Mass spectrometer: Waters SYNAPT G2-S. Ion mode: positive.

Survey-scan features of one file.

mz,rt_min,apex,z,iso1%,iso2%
273.185,10.99,2.0e2,-,-,-
220.143,10.99,1.2e2,-,-,-
343.293,11.00,2.5e2,-,-,-
347.179,11.00,2.2e2,-,-,-
214.918,11.00,1.1e2,-,-,-
273.166,11.06,8.4e2,-,-,-
173.079,11.06,6.3e2,-,-,-
144.101,11.06,5.8e2,-,-,-
257.135,11.06,5.1e2,-,-,-
245.100,11.06,4.4e2,-,-,-
237.184,11.06,4.2e2,-,-,-
213.111,11.06,3.4e2,-,-,-
209.080,11.06,1.2e2,-,-,-
171.072,11.06,1.1e2,-,-,-
263.235,11.06,1.1e2,-,-,-
169.088,11.06,1.0e2,-,-,-
140.986,11.06,7.1e1,-,-,-
170.096,11.12,1.1e3,-,-,-
279.092,11.12,7.2e2,-,-,-
171.149,11.12,4.5e2,-,-,-
238.221,11.12,1.5e2,-,-,-
163.076,11.12,8.3e1,-,-,-
335.061,11.20,2.1e2,-,-,-
177.091,11.20,1.7e2,-,-,-
142.015,11.20,1.5e2,-,-,-
281.082,11.20,1.4e2,-,-,-
249.221,11.23,1.7e2,-,-,-
141.091,11.23,1.7e2,-,-,-
179.108,11.23,1.7e2,-,-,-
205.034,11.25,2.4e2,-,-,-
307.048,11.25,1.3e2,-,-,-
125.986,11.27,4.2e2,-,-,-
247.117,11.27,2.1e2,-,-,-
156.011,11.27,2.0e2,-,-,-
195.101,11.27,1.1e2,-,-,-
245.105,11.32,3.8e2,-,-,-
157.075,11.32,2.0e2,-,-,-
184.024,11.32,1.7e2,-,-,-
207.112,11.37,1.9e2,-,-,-
189.091,11.37,1.3e2,-,-,-
245.114,11.43,7.4e2,-,-,-
215.124,11.43,6.8e2,-,-,-
332.329,11.43,2.8e2,-,-,-
148.111,11.43,2.4e2,-,-,-
184.889,11.43,2.3e2,-,-,-
265.251,11.43,2.0e2,-,-,-
163.098,11.43,1.7e2,-,-,-
129.014,11.43,1.6e2,-,-,-
282.281,11.47,4.5e2,-,-,-
245.100,11.47,4.0e2,-,-,-
237.108,11.47,2.4e2,-,-,-
375.210,11.47,2.2e2,-,-,-
360.243,11.47,1.9e2,-,-,-
179.105,11.47,1.6e2,-,-,-
153.065,11.47,1.6e2,-,-,-
207.138,11.47,7.7e1,-,-,-
173.078,11.55,1.1e3,1,14,-
282.278,11.55,5.0e2,-,-,-
317.118,11.55,4.9e2,-,-,-
285.076,11.55,2.3e2,-,-,-
227.155,11.55,2.1e2,-,-,-
269.137,11.55,1.7e2,-,-,-
610.180,11.55,1.6e2,-,-,-
164.118,11.55,1.1e2,-,-,-
395.032,11.55,8.5e1,-,-,-
313.082,11.60,8.1e2,-,-,-
282.225,11.60,2.2e2,-,-,-
301.161,11.60,2.0e2,-,-,-
349.026,11.60,2.0e2,-,-,-
550.628,11.60,1.6e2,-,-,-
420.884,11.60,1.6e2,-,-,-
326.377,11.60,1.2e2,-,-,-
231.146,11.67,3.8e2,-,-,-
640.444,11.67,2.4e2,-,-,-
122.987,11.67,1.6e2,-,-,-
252.240,11.67,1.0e2,-,-,-
157.080,11.70,2.6e2,-,-,-
111.080,11.70,1.1e2,-,-,-
131.085,11.70,7.2e1,-,-,-
132.062,11.73,8.6e2,-,-,-
301.074,11.73,3.0e2,-,-,-
123.057,11.73,2.8e2,-,-,-
224.210,11.73,1.6e2,-,-,-
283.280,11.73,1.5e2,-,-,-
291.111,11.78,7.3e2,-,-,-
248.134,11.78,3.2e2,-,-,-
219.143,11.78,1.8e2,-,-,-
280.096,11.78,1.3e2,-,-,-
136.064,11.78,1.3e2,-,-,-
333.334,11.78,1.1e2,-,-,-
114.091,11.78,1.0e2,-,-,-
271.152,11.83,3.7e2,-,-,-
174.128,11.83,2.7e2,-,-,-
308.154,11.83,2.6e2,-,-,-
261.108,11.83,2.4e2,-,-,-
327.250,11.83,1.9e2,-,-,-
377.121,11.83,1.8e2,-,-,-
152.022,11.83,1.6e2,-,-,-
234.892,11.83,1.4e2,-,-,-
156.042,11.83,1.1e2,-,-,-
